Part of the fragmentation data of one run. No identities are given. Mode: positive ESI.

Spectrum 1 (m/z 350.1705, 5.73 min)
m/z 70.0659 = 44 / 84.0815 = 23 / 86.0972 = 20 / 111.0447 = 24 / 142.0867 = 30 / 195.1498 = 53 / 221.1290 = 21 / 287.1404 = 26 / 333.1460 = 62 / 350.1691 = 100

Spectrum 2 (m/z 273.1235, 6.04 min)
m/z 70.0660 = 26 / 110.0608 = 15 / 111.0447 = 31 / 116.0712 = 24 / 128.0712 = 14 / 130.0867 = 67 / 144.1024 = 9 / 164.0711 = 25 / 227.1400 = 12 / 273.1221 = 100

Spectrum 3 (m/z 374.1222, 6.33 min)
m/z 86.0971 = 100 / 148.0609 = 7 / 199.1809 = 58 / 227.1761 = 6 / 261.1449 = 12 / 356.1122 = 7

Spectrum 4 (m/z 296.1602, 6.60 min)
m/z 70.0659 = 23 / 86.0971 = 13 / 96.0452 = 14 / 110.0719 = 20 / 152.0572 = 23 / 185.1290 = 100 / 195.1130 = 11 / 250.1085 = 21 / 278.1510 = 74 / 296.1564 = 100

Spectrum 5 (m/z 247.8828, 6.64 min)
m/z 202.0865 = 28 / 220.0972 = 100 / 230.0816 = 4

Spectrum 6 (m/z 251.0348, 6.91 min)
m/z 70.0659 = 5 / 138.0555 = 5 / 188.0450 = 100 / 189.0479 = 4 / 205.0494 = 4 / 209.0927 = 13 / 215.0831 = 5 / 233.0453 = 34 / 233.0928 = 22 / 233.1297 = 7

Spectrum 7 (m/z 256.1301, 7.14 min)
m/z 135.0922 = 8 / 136.0959 = 15 / 150.1115 = 10 / 160.0956 = 7 / 177.1029 = 23 / 178.1062 = 100 / 195.1133 = 16 / 196.1167 = 79 / 214.1272 = 14 / 238.1276 = 81

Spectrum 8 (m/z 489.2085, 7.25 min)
m/z 70.0659 = 60 / 73.0292 = 2 / 97.0290 = 2 / 120.0813 = 3 / 148.0610 = 2 / 165.1027 = 2 / 217.1344 = 30 / 225.1241 = 5 / 245.1130 = 100 / 392.1831 = 4

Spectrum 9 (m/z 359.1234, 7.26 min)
m/z 70.0659 = 19 / 72.0816 = 11 / 86.0972 = 22 / 88.0401 = 19 / 96.0451 = 17 / 103.0548 = 9 / 105.0705 = 13 / 134.0452 = 9 / 182.0818 = 14 / 359.1214 = 100

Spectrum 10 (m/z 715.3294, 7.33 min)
m/z 70.0659 = 39 / 148.0609 = 4 / 199.1082 = 10 / 217.1344 = 23 / 227.1031 = 25 / 244.1295 = 4 / 245.1117 = 100 / 355.1617 = 4 / 374.1709 = 5 / 471.2135 = 7

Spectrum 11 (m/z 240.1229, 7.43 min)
m/z 69.0707 = 4 / 108.0450 = 3 / 126.0555 = 43 / 164.0711 = 2 / 194.0824 = 2 / 194.1179 = 19 / 222.0767 = 3 / 222.1131 = 2 / 222.1324 = 5 / 240.1206 = 100

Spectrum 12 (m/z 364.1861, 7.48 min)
m/z 70.0660 = 14 / 116.0713 = 12 / 136.0398 = 15 / 154.0868 = 14 / 155.0904 = 10 / 163.0758 = 17 / 221.1292 = 100 / 249.1238 = 10 / 269.1501 = 22 / 364.1838 = 51

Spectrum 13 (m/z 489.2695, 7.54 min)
m/z 70.0659 = 65 / 86.0972 = 3 / 120.0813 = 4 / 213.1238 = 4 / 217.1343 = 30 / 227.1032 = 9 / 245.1129 = 100 / 249.1604 = 15 / 277.1549 = 3 / 339.1353 = 3

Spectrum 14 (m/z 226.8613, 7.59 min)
m/z 181.0764 = 24 / 199.0869 = 100 / 209.0714 = 86

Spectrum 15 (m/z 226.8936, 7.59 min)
m/z 181.0764 = 23 / 199.0869 = 100 / 209.0714 = 84

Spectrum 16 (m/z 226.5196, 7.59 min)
m/z 181.0766 = 21 / 199.0870 = 100 / 209.0715 = 78

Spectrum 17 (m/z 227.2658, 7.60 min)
m/z 181.0765 = 23 / 199.0870 = 100 / 200.0906 = 5 / 209.0715 = 82 / 210.0751 = 4

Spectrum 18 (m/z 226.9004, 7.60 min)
m/z 181.0764 = 23 / 199.0869 = 100 / 209.0714 = 82

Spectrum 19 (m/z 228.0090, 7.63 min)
m/z 57.0199 = 2 / 182.0800 = 20 / 199.0869 = 11 / 200.0903 = 100 / 210.0748 = 86

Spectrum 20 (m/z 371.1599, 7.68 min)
m/z 70.0660 = 66 / 81.0343 = 24 / 84.0451 = 34 / 86.0972 = 100 / 110.0717 = 19 / 132.1025 = 48 / 162.0915 = 71 / 178.0865 = 20 / 180.1028 = 47 / 354.1358 = 24

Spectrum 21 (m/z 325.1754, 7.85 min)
m/z 70.0660 = 10 / 72.0816 = 22 / 112.0399 = 57 / 116.0711 = 18 / 118.0868 = 19 / 150.0918 = 33 / 211.1449 = 22 / 279.1718 = 13 / 307.1672 = 10 / 325.1801 = 100

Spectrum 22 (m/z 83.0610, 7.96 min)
m/z 55.0551 = 100 / 56.0504 = 56 / 83.0611 = 72

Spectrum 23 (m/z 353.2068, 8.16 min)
m/z 70.0659 = 57 / 81.0343 = 53 / 86.0971 = 48 / 124.0399 = 24 / 126.0555 = 56 / 144.1025 = 23 / 289.1268 = 21 / 289.1913 = 32 / 335.1970 = 98 / 353.2061 = 100

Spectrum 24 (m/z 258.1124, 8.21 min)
m/z 107.0497 = 6 / 110.0606 = 22 / 121.0653 = 9 / 131.0496 = 19 / 163.0759 = 7 / 180.0744 = 8 / 198.0554 = 45 / 212.1195 = 8 / 241.0979 = 5 / 258.1115 = 100

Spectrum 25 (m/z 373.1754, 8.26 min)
m/z 70.0660 = 25 / 86.0972 = 42 / 96.0451 = 60 / 121.0654 = 59 / 130.0867 = 29 / 144.1024 = 13 / 147.0445 = 11 / 250.1446 = 10 / 287.1252 = 18 / 373.1806 = 100

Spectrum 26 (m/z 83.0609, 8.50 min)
m/z 55.0551 = 100 / 56.0504 = 67 / 60.0063 = 9 / 62.9834 = 9 / 83.0612 = 73

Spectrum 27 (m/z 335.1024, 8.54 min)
m/z 86.0972 = 15 / 136.0761 = 17 / 144.1023 = 53 / 194.0815 = 20 / 233.0927 = 19 / 244.1001 = 83 / 289.0975 = 48 / 307.1063 = 37 / 317.0924 = 78 / 335.0996 = 100

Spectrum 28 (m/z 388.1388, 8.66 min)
m/z 70.0660 = 92 / 72.0816 = 75 / 81.0342 = 25 / 86.0972 = 100 / 116.0714 = 28 / 120.0812 = 28 / 144.1026 = 22 / 274.0715 = 28 / 342.1363 = 26 / 370.1295 = 61

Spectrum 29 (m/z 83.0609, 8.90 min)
m/z 55.0551 = 86 / 56.0504 = 99 / 83.0612 = 100

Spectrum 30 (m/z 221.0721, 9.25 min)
m/z 108.0450 = 25 / 151.0394 = 100 / 175.0757 = 18 / 176.0705 = 11 / 176.1078 = 6 / 198.0012 = 7 / 203.0355 = 13 / 203.0686 = 9 / 204.0668 = 6 / 221.0719 = 98

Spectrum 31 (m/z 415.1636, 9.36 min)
m/z 70.0659 = 4 / 72.0817 = 3 / 86.0971 = 3 / 227.0598 = 35 / 245.0704 = 100 / 263.0808 = 33 / 268.0869 = 6 / 327.0859 = 3 / 356.1495 = 3 / 415.1663 = 13

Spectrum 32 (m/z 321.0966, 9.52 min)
m/z 95.0496 = 75 / 153.0549 = 88 / 177.0562 = 65 / 231.1126 = 70 / 273.0760 = 89 / 276.1247 = 73 / 277.1554 = 80 / 294.1338 = 80 / 303.0876 = 77 / 303.1713 = 100

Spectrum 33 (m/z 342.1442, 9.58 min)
m/z 86.0972 = 20 / 144.0812 = 46 / 156.0813 = 100 / 158.0970 = 35 / 168.0813 = 37 / 196.0761 = 69 / 213.1022 = 14 / 282.1122 = 19 / 324.1341 = 37 / 342.1402 = 62

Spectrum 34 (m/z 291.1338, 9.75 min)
m/z 119.0496 = 73 / 195.1140 = 90 / 214.0871 = 100 / 227.0827 = 75 / 245.1291 = 92 / 246.1126 = 84 / 247.1441 = 73 / 256.0978 = 73 / 273.1278 = 80 / 273.1867 = 98

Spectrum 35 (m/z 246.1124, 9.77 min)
m/z 70.0660 = 57 / 71.0692 = 26 / 86.0972 = 15 / 98.0607 = 24 / 120.0813 = 58 / 121.0654 = 53 / 121.0849 = 34 / 200.1075 = 100 / 228.1026 = 76 / 246.1118 = 56

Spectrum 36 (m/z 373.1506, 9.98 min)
m/z 86.0972 = 9 / 137.0602 = 68 / 175.0761 = 89 / 198.0666 = 11 / 201.0553 = 28 / 219.0659 = 81 / 231.0663 = 13 / 327.1357 = 46 / 337.1060 = 11 / 355.1401 = 100

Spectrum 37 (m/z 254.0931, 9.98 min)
m/z 88.0764 = 5 / 123.0808 = 3 / 149.0601 = 3 / 168.1022 = 100 / 169.1060 = 3 / 177.1028 = 2 / 218.1183 = 3 / 236.1287 = 77 / 237.1311 = 4 / 254.0927 = 16

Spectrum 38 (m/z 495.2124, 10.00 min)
m/z 57.0339 = 6 / 62.0586 = 6 / 70.0658 = 16 / 72.0815 = 8 / 81.0342 = 10 / 86.0969 = 19 / 120.0808 = 7 / 186.0918 = 6 / 243.9813 = 7 / 495.2129 = 100

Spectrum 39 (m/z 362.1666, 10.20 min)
m/z 81.0345 = 3 / 120.0809 = 6 / 293.1451 = 4 / 303.1328 = 3 / 316.1569 = 4 / 321.1389 = 16 / 339.1505 = 100 / 344.1521 = 3 / 345.1036 = 8 / 362.1644 = 13

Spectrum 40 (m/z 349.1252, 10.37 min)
m/z 81.0347 = 5 / 86.0973 = 6 / 116.0711 = 5 / 120.0813 = 6 / 167.0724 = 4 / 190.0866 = 7 / 303.1385 = 5 / 303.1696 = 4 / 321.0767 = 4 / 349.1209 = 100

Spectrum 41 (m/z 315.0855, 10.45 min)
m/z 70.0660 = 8 / 81.0342 = 5 / 131.0495 = 7 / 190.1232 = 100 / 200.1076 = 6 / 224.1167 = 6 / 269.0919 = 13 / 287.1780 = 5 / 297.0880 = 11 / 315.0896 = 18

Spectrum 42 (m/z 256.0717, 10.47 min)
m/z 158.0605 = 9 / 182.0970 = 44 / 210.0919 = 45 / 214.0867 = 11 / 228.0770 = 11 / 228.1022 = 100 / 229.0628 = 8 / 238.0608 = 11 / 238.0870 = 11 / 256.0693 = 18

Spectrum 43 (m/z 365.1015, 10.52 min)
m/z 152.1072 = 8 / 234.1122 = 8 / 252.1211 = 100 / 276.0976 = 13 / 286.2541 = 45 / 287.2579 = 17 / 304.2640 = 17 / 346.2750 = 62 / 347.2775 = 28 / 365.1010 = 16

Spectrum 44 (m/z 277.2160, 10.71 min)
m/z 81.0708 = 29 / 93.0708 = 28 / 95.0862 = 26 / 107.0865 = 23 / 109.1016 = 20 / 121.1017 = 26 / 135.1175 = 27 / 232.0976 = 24 / 232.1353 = 33 / 277.2178 = 100

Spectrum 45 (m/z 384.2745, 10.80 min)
m/z 86.0971 = 4 / 90.0555 = 5 / 225.1232 = 4 / 227.0823 = 38 / 237.0667 = 19 / 255.0770 = 100 / 256.0797 = 7 / 297.0748 = 2 / 338.1093 = 4 / 369.1299 = 4

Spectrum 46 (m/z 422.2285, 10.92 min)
m/z 154.0844 = 4 / 196.0954 = 9 / 263.1735 = 13 / 291.1699 = 5 / 309.1798 = 100

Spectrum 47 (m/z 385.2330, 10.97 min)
m/z 79.0550 = 5 / 107.0498 = 52 / 124.0526 = 6 / 167.0709 = 100 / 226.1451 = 6 / 231.0661 = 84 / 232.0695 = 4 / 307.0980 = 4 / 353.1016 = 4 / 367.1190 = 5

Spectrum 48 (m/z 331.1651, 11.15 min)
m/z 72.0817 = 38 / 86.0972 = 26 / 138.0919 = 74 / 140.1076 = 23 / 186.0921 = 100 / 214.1239 = 16 / 232.0979 = 16 / 313.1559 = 24 / 313.2134 = 23 / 331.1690 = 62

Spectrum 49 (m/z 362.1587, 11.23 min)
m/z 70.0654 = 30 / 81.0339 = 42 / 86.0973 = 40 / 183.0819 = 35 / 211.0770 = 46 / 244.9858 = 30 / 316.1537 = 48 / 344.1107 = 31 / 344.2597 = 34 / 362.1566 = 100

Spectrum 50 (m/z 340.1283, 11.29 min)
m/z 138.0550 = 3 / 166.0498 = 5 / 187.0872 = 100 / 237.0353 = 7 / 257.0560 = 12 / 294.1155 = 7 / 299.0517 = 11 / 312.1302 = 3 / 317.0616 = 5 / 322.2750 = 8

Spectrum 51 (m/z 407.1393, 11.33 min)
m/z 81.0341 = 6 / 86.0972 = 5 / 149.9473 = 5 / 211.0748 = 9 / 211.0953 = 7 / 289.0981 = 8 / 317.0925 = 8 / 319.1155 = 14 / 347.1836 = 6 / 407.1393 = 100

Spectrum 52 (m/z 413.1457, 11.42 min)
m/z 109.0649 = 4 / 118.0867 = 3 / 221.2557 = 4 / 254.1374 = 8 / 259.0609 = 5 / 266.1358 = 4 / 292.1097 = 26 / 310.1197 = 100 / 321.0757 = 3 / 367.1420 = 8

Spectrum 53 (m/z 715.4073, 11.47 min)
m/z 227.0372 = 6 / 245.0478 = 28 / 257.0838 = 4 / 267.0685 = 100 / 285.0797 = 23 / 308.0943 = 4 / 349.1469 = 32 / 367.1573 = 31 / 369.1949 = 4 / 385.1741 = 7

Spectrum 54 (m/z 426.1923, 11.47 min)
m/z 245.0481 = 18 / 257.0837 = 9 / 262.0670 = 7 / 267.0685 = 100 / 267.1719 = 6 / 280.0768 = 7 / 285.0791 = 42 / 329.1478 = 40 / 349.1471 = 32 / 367.1574 = 21

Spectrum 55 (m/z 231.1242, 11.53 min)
m/z 72.0817 = 86 / 111.0438 = 65 / 133.1006 = 70 / 147.1158 = 71 / 161.0593 = 74 / 161.1315 = 67 / 175.0748 = 63 / 189.0552 = 100 / 203.0712 = 91 / 214.1064 = 88

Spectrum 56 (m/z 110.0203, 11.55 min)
m/z 56.9657 = 3 / 68.9946 = 2 / 77.9996 = 100 / 78.9999 = 3 / 79.0186 = 3 / 82.0659 = 12 / 87.0048 = 90 / 88.0050 = 10 / 88.0239 = 3

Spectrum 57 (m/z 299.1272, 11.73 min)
m/z 57.0707 = 20 / 71.0863 = 20 / 95.0499 = 40 / 95.0863 = 20 / 121.0653 = 25 / 197.0967 = 14 / 211.1127 = 28 / 227.0707 = 14 / 231.0661 = 13 / 239.1075 = 100

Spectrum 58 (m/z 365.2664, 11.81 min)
m/z 81.0341 = 2 / 86.0969 = 2 / 203.0527 = 2 / 234.1122 = 2 / 280.0739 = 5 / 319.2010 = 2 / 323.0920 = 4 / 337.1139 = 2 / 347.1422 = 2 / 365.2670 = 100

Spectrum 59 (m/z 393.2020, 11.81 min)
m/z 64.9172 = 54 / 81.0342 = 56 / 95.0859 = 57 / 109.0288 = 50 / 121.1014 = 52 / 155.0095 = 84 / 200.1082 = 54 / 335.1843 = 100 / 366.1354 = 65 / 375.2640 = 56

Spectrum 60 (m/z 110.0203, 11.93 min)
m/z 68.9942 = 2 / 77.9996 = 100 / 78.9999 = 3 / 82.0659 = 4 / 87.0048 = 80 / 88.0050 = 9

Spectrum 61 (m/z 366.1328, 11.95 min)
m/z 86.0970 = 36 / 90.0555 = 61 / 138.0553 = 100 / 168.0657 = 38 / 240.0696 = 59 / 320.1281 = 49 / 320.1991 = 68 / 338.1420 = 51 / 348.0852 = 46 / 348.2892 = 52

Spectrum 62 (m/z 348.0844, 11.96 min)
m/z 178.1232 = 5 / 194.0483 = 3 / 210.0077 = 3 / 224.0234 = 6 / 246.1140 = 15 / 266.0716 = 10 / 284.0820 = 7 / 302.1422 = 4 / 302.1761 = 100 / 330.1361 = 3

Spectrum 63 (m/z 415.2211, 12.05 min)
m/z 81.0343 = 5 / 189.0535 = 18 / 256.1325 = 8 / 302.1374 = 100 / 312.1837 = 7 / 355.1667 = 10 / 369.1834 = 31 / 387.2026 = 5 / 397.1862 = 5 / 415.2201 = 88

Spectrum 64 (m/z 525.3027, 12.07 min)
m/z 57.0708 = 6 / 81.0704 = 5 / 83.0860 = 4 / 95.0862 = 5 / 97.1016 = 3 / 252.2713 = 4 / 270.2807 = 4 / 312.2893 = 5 / 507.3032 = 4 / 525.3064 = 100

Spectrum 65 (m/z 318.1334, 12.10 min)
m/z 88.0765 = 5 / 216.1024 = 3 / 256.2640 = 100 / 272.1651 = 46 / 273.1021 = 2 / 273.1674 = 2 / 300.2910 = 9

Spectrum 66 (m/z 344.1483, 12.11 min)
m/z 157.0859 = 4 / 166.0168 = 3 / 254.1084 = 4 / 262.0741 = 4 / 280.0861 = 13 / 297.1615 = 4 / 298.0984 = 12 / 298.1641 = 100 / 300.1809 = 9 / 326.1400 = 5

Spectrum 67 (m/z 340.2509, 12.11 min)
m/z 114.0558 = 10 / 169.0654 = 44 / 197.0603 = 78 / 199.0873 = 15 / 211.1239 = 11 / 227.0826 = 50 / 228.1250 = 9 / 241.1343 = 100 / 294.1577 = 12 / 309.2343 = 21

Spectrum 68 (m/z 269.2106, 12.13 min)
m/z 69.0707 = 93 / 81.0701 = 80 / 95.0856 = 55 / 109.1013 = 65 / 121.0285 = 82 / 183.1131 = 58 / 184.0965 = 55 / 241.0869 = 100 / 241.1218 = 99 / 251.1997 = 60

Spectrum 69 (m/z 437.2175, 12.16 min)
m/z 57.0784 = 3 / 70.0656 = 4 / 70.9487 = 3 / 209.0725 = 4 / 227.0823 = 22 / 294.1610 = 100 / 342.2426 = 14 / 377.1239 = 5 / 377.2301 = 8 / 391.1695 = 5

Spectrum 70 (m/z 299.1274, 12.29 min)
m/z 57.0707 = 40 / 69.0708 = 25 / 71.0863 = 42 / 81.0705 = 26 / 83.0864 = 26 / 85.1019 = 27 / 95.0861 = 42 / 109.1018 = 29 / 183.0811 = 25 / 211.0759 = 100

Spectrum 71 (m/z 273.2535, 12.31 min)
m/z 95.0857 = 70 / 109.0289 = 69 / 109.1013 = 77 / 121.0285 = 89 / 137.0234 = 69 / 199.0752 = 70 / 208.9553 = 68 / 227.0703 = 73 / 228.1013 = 78 / 255.0639 = 100

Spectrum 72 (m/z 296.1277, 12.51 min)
m/z 111.0811 = 4 / 165.1278 = 4 / 183.0926 = 6 / 184.0962 = 6 / 197.1079 = 100 / 200.1076 = 65 / 211.1236 = 10 / 277.2171 = 4 / 278.1386 = 14 / 278.2204 = 10

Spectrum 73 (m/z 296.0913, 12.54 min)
m/z 183.0922 = 4 / 184.0961 = 5 / 197.1078 = 100 / 200.1075 = 76 / 201.1105 = 2 / 224.1061 = 3 / 252.1026 = 27 / 253.0741 = 4 / 278.1412 = 6 / 296.0936 = 7

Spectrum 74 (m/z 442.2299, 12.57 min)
m/z 81.9119 = 4 / 86.0971 = 6 / 138.0520 = 6 / 232.0946 = 8 / 297.1606 = 68 / 299.1742 = 11 / 301.2619 = 4 / 329.1469 = 9 / 345.1798 = 61 / 442.2335 = 100

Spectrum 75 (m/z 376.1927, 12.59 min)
m/z 86.0970 = 14 / 200.1078 = 6 / 256.1704 = 48 / 281.0919 = 9 / 302.1394 = 8 / 326.3552 = 6 / 331.1437 = 7 / 333.1514 = 20 / 335.1664 = 100 / 358.1539 = 6

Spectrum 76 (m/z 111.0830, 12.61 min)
m/z 56.9656 = 5 / 60.0452 = 4 / 77.9995 = 7 / 78.9997 = 37 / 79.0187 = 7 / 79.9975 = 5 / 87.0047 = 5 / 88.0050 = 100 / 89.0025 = 10 / 97.0103 = 10

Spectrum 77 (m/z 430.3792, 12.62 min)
m/z 57.0706 = 4 / 163.1123 = 3 / 164.0838 = 46 / 165.0914 = 89 / 166.0953 = 11 / 177.0916 = 3 / 191.1069 = 3 / 205.1228 = 14 / 272.1650 = 43 / 430.3821 = 100

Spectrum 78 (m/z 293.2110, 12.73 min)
m/z 67.0549 = 24 / 81.0706 = 43 / 95.0864 = 40 / 107.0860 = 25 / 109.1017 = 24 / 147.1173 = 23 / 151.1122 = 36 / 265.0905 = 23 / 275.2016 = 69 / 293.2154 = 100

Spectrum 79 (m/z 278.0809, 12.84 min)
m/z 81.0706 = 4 / 93.0708 = 4 / 115.9647 = 8 / 121.1018 = 3 / 135.1174 = 3 / 213.9310 = 4 / 232.1341 = 100 / 250.0870 = 4 / 260.1288 = 4 / 278.0828 = 19

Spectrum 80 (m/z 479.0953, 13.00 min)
m/z 102.0559 = 1 / 217.0146 = 1 / 293.0453 = 2 / 306.2802 = 40 / 307.2832 = 10 / 370.0861 = 2 / 379.1635 = 1 / 402.0580 = 19 / 479.0968 = 100

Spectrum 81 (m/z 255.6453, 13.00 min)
m/z 171.0809 = 4 / 172.1126 = 5 / 177.1026 = 6 / 186.1282 = 9 / 188.1074 = 18 / 195.1133 = 4 / 200.1073 = 100 / 214.1232 = 18 / 228.1755 = 14 / 237.1239 = 4

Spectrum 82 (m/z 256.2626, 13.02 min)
m/z 145.1016 = 3 / 171.0809 = 4 / 172.1125 = 5 / 186.1281 = 9 / 188.1074 = 17 / 200.1073 = 100 / 201.1107 = 7 / 214.1232 = 18 / 228.1753 = 13 / 256.2634 = 5

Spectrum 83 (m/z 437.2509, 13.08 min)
m/z 164.1076 = 8 / 165.1108 = 5 / 176.0707 = 10 / 192.1019 = 10 / 193.1060 = 8 / 222.0788 = 4 / 244.1343 = 22 / 335.2185 = 7 / 377.2300 = 18 / 437.2517 = 100

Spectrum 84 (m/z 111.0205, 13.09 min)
m/z 77.9995 = 3 / 78.9997 = 38 / 87.0048 = 2 / 88.0050 = 100 / 89.0026 = 8 / 91.0067 = 2 / 93.0026 = 2 / 97.0103 = 7

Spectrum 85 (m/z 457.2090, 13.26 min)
m/z 121.1017 = 3 / 188.0690 = 17 / 220.7925 = 5 / 242.1547 = 55 / 270.1505 = 5 / 292.1313 = 25 / 310.1421 = 60 / 358.1400 = 3 / 397.2538 = 3 / 457.2109 = 100

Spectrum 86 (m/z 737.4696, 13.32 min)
m/z 86.0968 = 12 / 184.0738 = 100 / 185.0773 = 22 / 186.0788 = 8 / 236.1509 = 6 / 310.1418 = 12 / 337.2314 = 8 / 423.2268 = 91 / 474.3781 = 14 / 498.3797 = 10

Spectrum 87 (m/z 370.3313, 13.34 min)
m/z 81.0706 = 22 / 95.0862 = 23 / 109.1016 = 15 / 112.0762 = 17 / 114.0919 = 26 / 130.0867 = 52 / 185.0110 = 18 / 189.0062 = 16 / 352.3223 = 30 / 370.3282 = 100

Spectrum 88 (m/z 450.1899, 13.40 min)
m/z 320.0939 = 40 / 320.1298 = 35 / 321.1375 = 46 / 322.1453 = 50 / 337.2357 = 32 / 338.1017 = 73 / 363.1485 = 100 / 364.1555 = 59 / 432.1833 = 54 / 432.3116 = 49

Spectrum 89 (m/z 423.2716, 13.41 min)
m/z 140.0684 = 10 / 154.0841 = 6 / 242.1550 = 12 / 256.1700 = 22 / 292.1313 = 9 / 306.1478 = 10 / 310.1423 = 61 / 324.1578 = 100 / 363.2498 = 5 / 423.2756 = 54

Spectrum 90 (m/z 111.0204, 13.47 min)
m/z 77.9992 = 5 / 78.9998 = 43 / 79.9974 = 4 / 87.0043 = 3 / 88.0050 = 100 / 89.0026 = 6 / 91.0064 = 4 / 97.0102 = 10 / 100.0114 = 2

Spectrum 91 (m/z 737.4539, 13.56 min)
m/z 81.9371 = 4 / 86.0967 = 6 / 184.0740 = 53 / 185.0774 = 13 / 186.0780 = 7 / 236.1493 = 6 / 474.3802 = 10 / 498.3794 = 3 / 709.4609 = 3 / 737.4547 = 100

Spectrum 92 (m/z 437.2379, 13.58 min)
m/z 154.0845 = 8 / 222.1863 = 2 / 256.1702 = 42 / 284.1662 = 3 / 303.1202 = 7 / 306.1476 = 16 / 317.2105 = 6 / 323.1729 = 2 / 324.1578 = 100 / 377.2306 = 12

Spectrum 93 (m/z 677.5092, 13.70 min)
m/z 95.0860 = 3 / 128.0325 = 6 / 184.0741 = 22 / 321.2414 = 20 / 397.2742 = 3 / 435.2850 = 17 / 536.5436 = 65 / 590.4780 = 20 / 659.5004 = 8 / 677.5090 = 100

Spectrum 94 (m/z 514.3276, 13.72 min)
m/z 60.0451 = 3 / 115.0871 = 7 / 223.1092 = 4 / 223.8331 = 2 / 242.1544 = 46 / 256.1702 = 100 / 270.1487 = 7 / 284.1646 = 15 / 420.3329 = 3 / 495.4923 = 5

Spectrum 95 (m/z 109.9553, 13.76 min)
m/z 77.9994 = 6 / 78.9997 = 35 / 87.0046 = 3 / 88.0050 = 100 / 89.0026 = 6 / 91.0065 = 7 / 97.0104 = 7 / 100.0118 = 4

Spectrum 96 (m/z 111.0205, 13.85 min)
m/z 69.9945 = 2 / 77.9996 = 5 / 78.9998 = 37 / 83.0496 = 2 / 87.0047 = 5 / 88.0050 = 100 / 89.0023 = 6 / 91.0067 = 6 / 97.0102 = 8 / 100.0119 = 6

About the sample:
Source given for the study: cereal vinegar sediment (food)
Acquired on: Q Exactive HF-X
Study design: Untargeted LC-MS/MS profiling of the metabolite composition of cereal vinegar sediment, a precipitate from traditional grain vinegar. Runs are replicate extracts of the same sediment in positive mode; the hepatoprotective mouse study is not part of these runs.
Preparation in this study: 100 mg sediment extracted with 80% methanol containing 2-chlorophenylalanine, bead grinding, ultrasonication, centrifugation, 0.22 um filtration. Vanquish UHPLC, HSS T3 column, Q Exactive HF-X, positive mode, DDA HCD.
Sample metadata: method: positive mode, HSS T3, Q Exactive HF-X; extract: 80% methanol; material: cereal vinegar sediment
Dataset: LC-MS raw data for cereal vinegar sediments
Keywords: cereal vinegar sediment, LC-MS
